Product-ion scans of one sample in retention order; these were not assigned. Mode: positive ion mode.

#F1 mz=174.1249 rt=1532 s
159.1065|10,158.0955|21,145.0851|22,144.0812|61,143.0739|41,
133.0809|12,132.0807|100,131.0705|17,130.0647|78,119.0689|15,
118.0630|93,117.0571|86,116.0596|29,115.0526|85,106.0634|33,
103.0508|44,91.0492|49,89.0348|17

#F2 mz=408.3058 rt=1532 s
373.2924|4,372.2904|18,355.2807|27,354.2802|100,338.2553|14,
337.2532|56,319.2423|18,145.1006|4,143.0856|4,131.0844|4,
119.0836|9,107.0838|7,105.0686|10,100.0724|6

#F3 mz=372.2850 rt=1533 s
370.2370|11,355.2748|31,354.2807|100,339.2441|7,338.2544|9,
337.2511|64,321.2430|7,319.2472|21,314.1512|7,308.2097|8,
295.2069|6,293.1966|11,119.0797|15,109.0986|11,107.0777|7,
105.0646|6,93.0688|7,91.0464|12

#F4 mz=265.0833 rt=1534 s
263.1552|12,247.0763|9,146.1071|9,145.0631|12,144.0795|9,
140.0490|26,136.0719|7,131.0807|11,126.0378|13,122.0513|12,
118.0602|8,118.0256|6,117.0629|16,108.0390|100,106.0353|13,
105.0686|14,95.0454|9,90.0254|9

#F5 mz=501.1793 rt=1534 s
501.1831|100,339.1598|11,338.1578|61,320.1462|3,288.0655|7,
287.0635|64,259.0604|5,243.0753|8

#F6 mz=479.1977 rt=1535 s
266.0840|5,265.0823|31,164.0360|10,154.0498|6,146.0252|6,
137.0410|7,136.0390|100,126.0523|9,108.0424|17

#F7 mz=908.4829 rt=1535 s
505.3510|5,504.2535|5,503.2069|10,502.1852|17,501.1830|12,
479.2018|11,449.3083|5,433.2960|9,432.2955|34,431.2953|100,
430.2907|74,265.0808|9

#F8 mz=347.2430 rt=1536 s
347.2455|37,331.2173|13,175.1357|7,174.1302|73,159.1037|18,
158.0962|18,146.0962|8,145.0877|22,144.0810|31,133.0830|11,
132.0788|100,131.0714|13,130.0643|14,119.0677|8,118.0632|56,
117.0561|21,106.0637|18,105.0660|6

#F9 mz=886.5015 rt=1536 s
501.1845|100,481.2863|20,480.2114|29,479.1983|29,413.2628|44,
411.2029|19,410.2968|33,409.3148|83,408.3108|48,391.2998|23,
374.2909|17,373.2934|50,372.2886|45,355.2854|50,354.2764|57,
338.2523|26,337.2537|36,265.0802|26

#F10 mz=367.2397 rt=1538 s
336.2197|19,335.2189|100,333.2023|5

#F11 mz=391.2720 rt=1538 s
389.2260|23,375.2361|52,373.2720|56,360.2465|27,359.2470|90,
356.2682|24,355.2637|99,337.2542|42,329.1989|15,328.2656|17,
327.2678|56,309.2567|32,249.0854|31,147.0555|100,132.0451|27,
120.0421|93,107.0846|21,105.0672|27

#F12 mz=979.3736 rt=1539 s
513.3416|5,512.3245|6,504.2166|5,503.1930|14,502.1893|67,
501.1854|100,490.3572|8,338.1549|6,287.0579|8

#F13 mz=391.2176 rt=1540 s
391.2222|100,359.2454|6,355.2638|5,249.0855|11,148.0536|9,
147.0554|80,132.0432|19,131.0642|3,130.0307|4,120.0433|10

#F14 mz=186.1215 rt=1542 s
173.0751|14,157.1011|11,145.0924|30,144.0762|39,143.0690|14,
130.0618|48,128.0590|22,126.0324|21,118.0564|10,117.0702|22,
116.1015|14,115.0568|37,114.0393|10,112.1402|14,112.0199|13,
110.0585|100,108.0339|12,103.0567|33

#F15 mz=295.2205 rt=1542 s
293.1817|36,279.2260|66,279.0271|30,278.0294|45,277.2193|100,
273.1661|25,272.1791|26,133.0851|27,125.0927|24,123.1093|26,
121.0830|36,119.0812|40,110.1043|45,109.0987|81,107.0774|90,
95.0826|82,93.0615|24,91.0465|81

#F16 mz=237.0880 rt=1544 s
136.0384|86,130.0623|100,125.0922|23,121.0963|36,119.0957|23,
112.0332|19,109.0515|20,108.0515|69,107.0807|64,106.0657|19,
106.0324|20,105.0754|52,103.0652|21,103.0002|20,102.0663|28,
101.0260|22,93.0608|40,91.0518|86

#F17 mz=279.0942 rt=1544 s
277.1866|49,263.2198|45,262.1330|29,243.1414|50,149.0205|60,
136.0384|100,132.0433|30,121.0915|37,119.0883|31,118.0244|29,
112.0307|34,110.0515|37,109.0944|41,105.0628|61,104.0675|30,
103.0557|31,96.0842|31,95.0706|34

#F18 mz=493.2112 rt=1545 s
456.3439|9,440.3157|7,280.1005|10,279.0974|74,261.0865|18,
178.0526|8,160.0402|13,154.0511|10,137.0412|8,136.0389|100,
132.0433|6,126.0550|6,120.0450|5,108.0420|9

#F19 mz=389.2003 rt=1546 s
372.2095|6,371.1947|23,355.2573|8,313.1443|8,308.9748|16,
249.0849|17,205.0670|5,172.9930|5,154.9847|8,148.0487|9,
147.0543|100,136.9716|5,132.0441|62,131.0600|21,130.0296|17,
129.0450|10,120.0403|12,104.0451|8

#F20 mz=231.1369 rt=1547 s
157.0640|27,155.0591|100,154.0660|39,144.0786|23,133.0681|22,
132.1001|31,128.0532|84,127.0491|23,126.0468|26,122.0844|55,
119.0828|24,118.0761|51,115.0550|57,107.0556|28,105.0665|33,
102.9251|24,96.0865|22,95.0792|26

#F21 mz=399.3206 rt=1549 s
397.2535|77,383.3238|35,381.3065|69,369.1917|39,368.2050|25,
367.1561|26,359.2428|31,355.2093|37,353.2209|57,339.1788|26,
321.1741|27,275.1009|34,145.0991|39,133.0909|24,107.0822|50,
105.0676|100,98.0937|75,91.0510|55

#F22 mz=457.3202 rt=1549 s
457.3268|100,455.2856|3,442.2368|1,426.2892|1,398.3032|1,
397.2776|1,393.2443|1,377.2290|1,343.1390|1,342.1266|4,
315.1337|2,314.1298|13,185.0788|1,167.0677|1,147.0927|1,
128.0526|1,109.0978|1,107.0981|1

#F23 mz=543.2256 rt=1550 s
543.2329|100,541.3905|23,540.3718|7,540.2674|4,382.2064|4,
381.2069|21,380.2036|91,371.2497|4,347.1270|5,287.0711|16,
279.1582|7,275.1702|4,120.0432|7,117.0905|4,109.0975|6

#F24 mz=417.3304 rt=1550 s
415.3164|45,400.3263|15,399.3192|100,382.3261|12,381.3160|43,
370.2025|14,369.1932|17,301.2430|19,283.2381|22,271.2116|23,
159.1100|12,119.0820|27,117.0686|15,109.0925|26,107.0833|26,
105.0685|43,99.0768|79,95.0803|11

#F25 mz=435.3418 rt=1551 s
433.2719|13,400.3273|32,399.3253|100,382.3165|14,381.3141|61,
301.2519|11,283.2420|33,271.2037|36,145.1012|13,131.0815|10,
120.0439|19,119.0818|11,117.0711|14,109.0998|12,107.0820|19,
105.0684|34,99.0761|99,95.0798|9

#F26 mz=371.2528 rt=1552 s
371.2577|100,354.2479|8,353.2463|27,336.2384|3,335.2341|9,
325.2479|2,317.2223|2,283.2041|2,265.1991|2,157.1013|2,
145.0998|3,133.0986|2,131.0842|3,119.0810|4,117.0672|2,
107.0825|3,105.0685|5,95.0799|2

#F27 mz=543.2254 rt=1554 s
543.2334|86,541.3923|11,381.2090|22,380.2039|100,371.2667|5,
348.1275|17,347.1257|92,287.0630|14,120.0412|14,109.0979|6

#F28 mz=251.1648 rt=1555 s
202.1223|56,178.0710|75,177.0739|40,169.0785|61,152.0608|41,
137.0618|56,134.9730|45,133.0900|100,130.0736|82,129.0553|61,
123.1133|61,119.0832|98,118.0609|45,115.0812|73,106.0810|57,
105.0974|60,104.0729|54,93.0689|52

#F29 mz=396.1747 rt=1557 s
394.2530|24,377.2360|9,376.2276|12,354.1776|16,353.1942|20,
352.1874|100,343.2606|13,335.2069|8,331.2177|12,325.2481|10,
320.1832|9,319.2202|28,317.2178|14,145.1023|9,130.0602|10,
121.0489|15,120.0376|16,95.0808|9

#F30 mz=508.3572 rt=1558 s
508.3617|8,491.3530|4,490.3534|15,473.3444|10,472.3403|34,
456.3348|5,455.3338|30,454.3312|100,337.2516|11,119.0831|5,
118.0842|5,105.0688|5,100.0716|41

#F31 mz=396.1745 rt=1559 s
394.3310|39,387.2684|11,377.2403|19,376.2334|15,354.2389|15,
353.1915|33,352.1909|100,343.2627|11,325.2556|27,319.2113|29,
317.1708|37,315.2011|16,308.1674|15,128.0628|10,120.0433|30,
109.0977|14,105.0621|16,95.0807|12

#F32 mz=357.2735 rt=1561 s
357.2767|100,355.2391|16,328.1099|7,314.1266|14,310.0937|9,
282.1118|5,281.1775|7,281.0988|7,279.1765|7,275.1953|6,
135.1120|6,121.0994|7,119.0825|12,109.0999|6,107.0834|8,
105.0666|22,95.0790|7,91.0500|9

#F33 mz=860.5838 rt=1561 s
532.3514|26,531.3470|100,530.3433|86,471.3057|5,429.2558|6,
385.2844|5

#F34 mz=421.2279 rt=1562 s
419.2655|8,385.2610|6,371.2559|9,353.2483|10,308.1374|4,
302.1757|27,301.2124|4,284.1651|6,280.1475|17,121.0479|5,
120.0433|100,92.0453|8

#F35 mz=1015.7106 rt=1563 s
687.3881|26,674.3051|16,558.3911|25,557.3896|72,531.3459|42,
530.3457|100,509.3663|59,508.3628|80,493.2092|18,490.3549|14,
479.2238|15,472.3437|27,455.3283|26,454.3307|72,387.2142|15,
369.1895|17,353.2297|27,337.2492|16

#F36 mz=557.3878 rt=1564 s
557.3927|100,555.3760|26

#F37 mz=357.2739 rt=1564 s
357.2774|100,355.2436|9,339.2694|9,321.2541|4,314.1296|23,
310.1005|5,279.1759|4,147.1168|4,133.0997|7,131.0829|7,
121.0994|5,119.0828|14,109.0994|8,107.0862|14,105.0689|18,
95.0806|10,93.0654|6,91.0497|10

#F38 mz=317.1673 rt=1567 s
315.1858|14,301.2916|19,300.2902|98,299.1631|10,283.2739|26,
282.2766|100,281.2242|5,273.1789|11,272.2008|5,271.2870|5,
270.2738|9,264.2657|7,135.1151|6,121.1017|11,107.0912|8,
106.0591|5,105.0730|5,91.0467|6

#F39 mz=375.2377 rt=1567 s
375.2427|100,373.2267|2,360.2167|3,359.2169|4,358.2787|3,
357.2795|8,345.1912|4,277.1784|2,174.1288|2,158.0936|2,
145.0907|3,144.0834|4,133.0875|2,132.0798|16,118.0632|6,
117.0581|3,106.0630|2,105.0662|4

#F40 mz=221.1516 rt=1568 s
144.0479|39,142.1173|7,137.0940|6,135.1099|10,126.0363|25,
119.0793|15,115.0593|7,113.0281|100,112.0267|18,107.0794|6,
105.0740|8,103.0488|9,102.0461|14,97.0140|14,96.0392|24,
94.0702|7,92.0484|7,91.0469|35

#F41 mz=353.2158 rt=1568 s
351.2156|13,336.2226|21,335.2180|100,277.1790|4

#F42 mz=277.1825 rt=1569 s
259.1686|17,151.1110|15,149.0941|23,135.1133|8,131.0827|17,
130.0763|8,122.1008|8,121.0972|35,119.0824|18,115.0516|8,
109.0724|17,108.0845|8,107.0833|100,106.0715|8,105.0689|58,
95.0808|8,93.0641|13,91.0493|27

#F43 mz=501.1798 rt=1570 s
501.1859|100,499.2120|8,498.3007|3,399.1283|3,339.1560|10,
338.1564|54,320.1370|3,317.1641|5,289.0566|3,288.0681|11,
287.0659|60,259.0724|3,243.0745|8,186.0192|4,120.0412|5

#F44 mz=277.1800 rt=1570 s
277.1831|10,259.1684|18,151.1117|23,149.0971|24,135.1086|12,
131.0877|16,121.0970|37,119.0846|19,116.0598|10,115.0548|10,
109.0739|24,108.0913|12,107.0834|100,106.0712|10,105.0675|66,
103.0513|10,93.0652|26,91.0486|46

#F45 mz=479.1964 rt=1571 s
266.0855|7,265.0822|60,164.0373|5,154.0515|11,146.0286|7,
137.0429|6,136.0387|100,135.0552|6,126.0531|14,108.0433|19

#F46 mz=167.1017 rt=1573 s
150.0484|42,149.9286|9,137.1035|57,134.0870|8,133.0487|24,
124.0411|6,122.1455|7,106.0732|100,105.0824|32,95.0819|36,
93.1153|6

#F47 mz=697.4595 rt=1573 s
695.4482|12,405.2400|4,403.2756|9,401.2638|11,369.1991|9,
368.2471|12,367.2443|62,354.2358|19,353.2299|100,336.2184|5,
335.2215|23,318.1744|16,317.1731|90

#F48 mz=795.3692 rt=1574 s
503.1938|9,502.1843|52,501.1839|100,367.2426|6,353.2256|4,
318.1740|16,317.1718|54

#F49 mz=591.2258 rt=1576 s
589.3772|35,588.2278|4,517.1370|5,430.2094|6,429.2064|26,
428.2032|100,367.2439|13,335.2233|7,327.1592|11,317.1711|6,
313.1622|4,287.0622|6,132.0766|4,120.0432|8

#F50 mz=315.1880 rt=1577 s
315.1913|34,313.1976|7,296.2286|45,295.2262|100,278.2215|28,
277.2161|61,260.2017|7,169.1246|8,141.1266|15,127.1088|12,
121.0981|8,119.0892|10,109.1028|10,107.0821|17,105.0691|18,
99.0755|10,95.0752|10,91.0521|7

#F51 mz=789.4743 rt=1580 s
789.4760|40,574.3911|12,573.3824|33,572.3798|45,556.3756|5,
555.3784|5,484.3375|4,419.1702|18,418.1659|100,417.2411|7,
398.1780|4,397.1829|8,396.1808|16,375.1822|5,374.1794|26,
367.2425|4,353.2286|7

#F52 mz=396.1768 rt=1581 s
396.1815|100,354.1886|3,353.1938|7,352.1904|43,319.1602|4,
317.1732|5

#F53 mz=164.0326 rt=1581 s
120.0550|7,119.0818|6,117.0778|11,115.0538|7,106.0762|13,
105.0679|100,104.0679|8,103.0512|15,93.0379|7,92.0511|7

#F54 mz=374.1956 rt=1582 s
332.1901|6,314.1780|9,164.0382|23,162.0231|53,130.0493|49,
123.0281|5,122.0252|100,120.9932|24,120.0109|12,119.0846|7,
118.0288|14,116.0153|67,109.0985|14,107.0842|7,105.0687|8,
104.9981|10,102.9827|5,95.0800|18

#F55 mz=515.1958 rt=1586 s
515.2003|100,513.3336|4,512.3327|4,446.2160|8,353.1718|9,
352.1729|40,311.1482|5,288.0648|5,287.0625|45,259.0643|3,
243.0764|4,186.0186|3

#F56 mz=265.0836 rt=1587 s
263.1981|33,149.1222|13,135.1138|16,133.0995|12,127.0702|20,
122.1020|14,121.0972|87,119.0830|27,109.0858|16,108.0818|24,
107.0865|85,106.0701|17,105.0676|100,103.0522|29,99.0381|14,
95.0818|37,93.0652|63,91.0491|51

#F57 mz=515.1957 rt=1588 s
515.1992|100,513.3400|3,512.3262|3,447.2088|3,446.2148|13,
353.1759|8,352.1718|47,334.1598|3,311.1458|6,288.0690|4,
287.0651|44,259.0650|3,243.0731|5

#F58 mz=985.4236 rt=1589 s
599.3560|5,515.1955|10,495.2302|14,494.2195|59,493.2198|77,
267.0837|5,266.0861|36,265.0829|100,237.0846|6,164.0345|7,
136.0363|8

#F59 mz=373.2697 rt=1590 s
371.2538|19,356.2671|25,355.2623|100,338.2525|9,337.2525|20,
295.2204|13,294.2021|6,145.0989|7,133.1001|6,130.0506|13,
122.0224|6,121.1017|6,119.0833|12,116.0157|8,107.0809|9,
105.0669|17,95.0837|7,91.0480|8

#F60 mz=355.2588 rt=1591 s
355.2590|37,353.2296|100,337.2440|11,336.2253|10,335.2187|17,
107.0804|5,105.0685|6

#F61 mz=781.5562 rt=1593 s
393.2845|5,392.2871|31,391.2827|100,374.2733|16,373.2730|43,
356.2664|16,355.2623|48,338.2544|7,337.2528|18

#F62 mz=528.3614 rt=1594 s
528.3638|12,510.3565|12,493.3463|8,492.3458|27,476.3415|7,
475.3400|37,474.3349|100,352.1723|20,337.2517|8,302.0781|5,
301.0818|26,265.0834|5,258.0887|5,257.0892|25,136.0442|6,
121.0630|31,120.0416|7,105.0690|5

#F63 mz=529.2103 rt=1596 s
529.2141|100,527.3068|5,510.3581|5,493.3494|5,492.3468|14,
476.2726|8,475.3394|17,474.3340|50,352.1732|20,337.2503|4,
302.0886|6,301.0774|45,289.1721|5,258.0906|4,257.0884|31,
136.0404|5,121.0626|22,105.0681|4

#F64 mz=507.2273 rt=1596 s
280.0992|13,279.0974|87,261.0869|15,178.0509|5,160.0405|14,
154.0519|9,137.0411|8,136.0387|100,132.0439|4,126.0537|5,
108.0444|7

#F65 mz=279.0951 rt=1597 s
267.1236|64,261.1667|68,261.0861|58,167.0533|69,146.0196|53,
140.0428|74,131.0854|53,130.0649|64,129.0750|58,128.0572|53,
127.0691|61,125.1195|53,118.0634|50,107.0829|100,106.0613|80,
105.0631|77,104.0606|57,97.0739|70

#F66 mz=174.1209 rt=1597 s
159.1095|21,158.0936|34,144.0779|49,143.0811|20,142.0666|32,
130.0608|30,129.0622|35,126.0391|32,118.0651|100,117.0567|100,
115.0580|91,106.0621|39,103.0410|17,102.0437|27,98.9621|17,
97.9885|19,91.0486|47,90.0393|18

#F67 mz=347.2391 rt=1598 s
331.2093|52,317.1947|82,303.1470|35,301.1994|63,287.1820|38,
286.1456|50,285.1383|83,268.1328|32,267.1286|75,174.1329|61,
159.1050|26,158.0915|24,144.0822|30,134.0914|23,132.0809|69,
119.0796|26,118.0654|100,117.0601|52

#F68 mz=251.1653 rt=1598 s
135.1156|23,128.0640|23,124.0310|25,121.0952|29,121.0506|23,
119.0835|26,117.0720|30,115.0509|58,111.0706|27,109.0919|30,
108.0762|26,107.0787|36,106.0736|28,105.0668|100,103.0462|34,
96.0843|36,95.0807|37,91.0505|59

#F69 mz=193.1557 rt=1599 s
149.1244|54,148.0941|47,122.0827|42,121.0675|91,119.0856|72,
118.0699|36,117.0631|59,116.0889|68,115.0511|79,114.9424|38,
114.0579|40,110.1017|49,107.0513|81,105.0660|98,103.0527|87,
98.0519|42,96.0699|61,91.0471|100

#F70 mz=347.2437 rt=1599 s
347.2455|100,345.2202|6,317.1996|8,313.1747|4,303.1498|6,
301.2027|7,295.2144|3,286.1340|4,285.1336|17,270.3156|4,
269.1746|5,268.1266|5,267.1332|13,174.1220|3,134.0951|3,
132.0826|14,118.0637|7,109.0922|3

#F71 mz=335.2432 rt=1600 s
333.2086|9,317.2332|5,293.2086|5,258.1709|20,257.1630|100,
101.0021|5

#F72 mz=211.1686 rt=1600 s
166.0551|18,156.9471|18,140.0505|23,125.0886|14,119.0805|17,
117.0922|17,116.0557|16,115.0505|77,114.0866|21,111.0374|14,
109.0962|30,107.0834|15,103.0501|19,98.0559|21,97.0653|23,
95.0796|100,93.0738|18,91.0478|35

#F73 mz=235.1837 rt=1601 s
235.1856|100,179.1252|7,177.1098|6,161.1070|23,158.0571|9,
145.0678|6,130.0663|13,123.0534|16,119.0583|10,111.1078|18,
110.0571|71,107.0637|9,105.0563|26,103.0506|10,101.0505|6,
95.1028|5,94.0135|18,78.9897|5

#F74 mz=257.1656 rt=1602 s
171.0175|13,163.1480|12,147.1634|13,131.0730|12,130.0719|15,
126.0361|11,123.1111|15,121.0679|73,119.0850|18,115.0524|19,
111.0484|11,109.0981|36,107.0832|28,105.0667|23,103.0506|100,
101.9477|11,95.0799|11,91.0500|18

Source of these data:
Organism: Streptomyces
MS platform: GCT
Sample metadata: material: bacterial culture isolated from marine sponge; setting: marine sponge-associated
Data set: Streptomyces from around Sabang island
MassIVE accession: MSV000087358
